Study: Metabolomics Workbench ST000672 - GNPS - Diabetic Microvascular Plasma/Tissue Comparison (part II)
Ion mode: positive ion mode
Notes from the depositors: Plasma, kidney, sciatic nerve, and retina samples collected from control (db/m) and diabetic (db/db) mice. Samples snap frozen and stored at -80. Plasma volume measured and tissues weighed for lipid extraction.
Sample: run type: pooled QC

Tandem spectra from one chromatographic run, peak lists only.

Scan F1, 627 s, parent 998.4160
998.4140 [100]  100.1130 [4]  102.1292 [2]  939.6803 [1]  612.8833 [1]  916.2589 [1]  613.8831 [1]  995.2283 [1]  938.2845 [1]  916.2916 [1]

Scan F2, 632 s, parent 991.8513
991.8412 [100]  931.7257 [94]  906.7615 [62]  577.5222 [9]  830.7167 [8]  932.7195 [6]  909.7722 [5]  855.7644 [5]  974.5756 [5]  857.7415 [5]  931.6499 [4]  829.7111 [4]  933.7479 [4]  933.8019 [3]  575.0373 [3]  947.7933 [3]  59.0650 [3]

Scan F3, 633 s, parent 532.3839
515.4121 [100]  532.3873 [38]  329.2154 [33]  143.0155 [23]  515.3539 [12]  403.2294 [7]  347.2271 [5]  515.4508 [5]

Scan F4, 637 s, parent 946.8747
946.8683 [100]  642.9286 [8]  88.1137 [8]  643.9372 [8]  641.9322 [4]  184.0742 [4]  823.7943 [3]  609.8597 [3]  644.9467 [3]  612.8928 [3]  610.8602 [3]  611.8744 [3]  825.8183 [2]  645.9478 [2]  610.8835 [2]  845.7336 [1]  911.8169 [1]  644.9243 [1]  928.9012 [1]  641.8835 [1]  861.7172 [1]  861.7484 [1]

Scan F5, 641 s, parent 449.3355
449.3384 [100]  59.0635 [50]  102.1275 [2]

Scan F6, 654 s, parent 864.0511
590.5587 [100]  564.5403 [70]  589.5562 [56]  853.8601 [37]  578.5232 [33]  846.7941 [19]  577.5167 [13]  563.5330 [12]  846.7730 [12]  563.5508 [12]  592.5667 [5]  780.7488 [4]  853.8018 [4]  591.5535 [4]  762.6084 [4]  803.8100 [3]  780.7725 [3]

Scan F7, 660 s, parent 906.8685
605.5484 [100]  607.5649 [42]  633.5788 [26]  579.5319 [23]  577.5170 [11]

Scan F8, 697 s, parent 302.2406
88.1134 [100]  302.2432 [46]  180.9789 [25]  102.1284 [19]  181.9796 [17]  267.1943 [16]  267.2319 [14]  242.0334 [12]  285.2414 [12]  285.1670 [10]  215.1576 [10]  285.1358 [8]  249.2200 [8]  249.1889 [7]  163.0772 [7]  285.2115 [7]  241.9149 [6]  285.2762 [6]  243.0599 [5]  217.0833 [5]  214.1550 [5]  162.0074 [5]

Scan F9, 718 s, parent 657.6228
657.6260 [100]  592.3765 [15]  440.3846 [9]  622.4187 [7]  310.0477 [6]  309.0462 [5]  640.4304 [5]  439.3742 [4]  621.0831 [4]  580.3405 [4]  281.0135 [3]  550.2908 [2]  123.1166 [2]  640.4607 [2]  639.4703 [2]  496.4366 [2]  412.3435 [2]  282.0136 [1]  610.3833 [1]  468.4122 [1]  414.2807 [1]  413.2701 [1]

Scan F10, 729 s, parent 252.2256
102.1286 [100]  235.1692 [64]  168.1143 [32]  210.1598 [24]  88.1137 [20]  126.0668 [20]  210.1251 [11]  151.0862 [10]  235.1107 [9]  109.0402 [9]  169.0980 [9]  179.1054 [6]  149.0218 [5]  60.0843 [5]  150.0245 [5]  168.0755 [5]  217.0704 [4]  234.1101 [4]  210.9899 [4]  196.0577 [4]  101.0611 [3]  127.0497 [3]

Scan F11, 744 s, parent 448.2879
88.1136 [100]  367.3355 [47]  102.1285 [41]  385.3438 [22]  149.0219 [22]  413.2914 [19]  413.3409 [15]  378.9169 [15]  366.1124 [8]  365.2218 [8]  363.0994 [8]  387.9080 [7]  431.3602 [7]  344.0118 [6]  327.9447 [6]  150.0273 [5]  431.3030 [5]  387.9422 [5]  388.0209 [5]  327.9648 [5]  159.1177 [4]  387.9650 [4]

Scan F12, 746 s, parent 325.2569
88.1130 [100]  325.2614 [64]  238.1568 [21]  264.9913 [12]  223.1077 [10]  283.1711 [10]  208.1665 [9]  242.1853 [8]  265.0735 [8]  224.1750 [7]  84.0828 [7]  196.1438 [7]  102.1294 [6]  266.1859 [6]  196.1103 [4]  224.1329 [4]  264.9437 [4]  154.0955 [4]  283.1299 [3]  204.9479 [3]  307.2114 [3]  180.1764 [3]
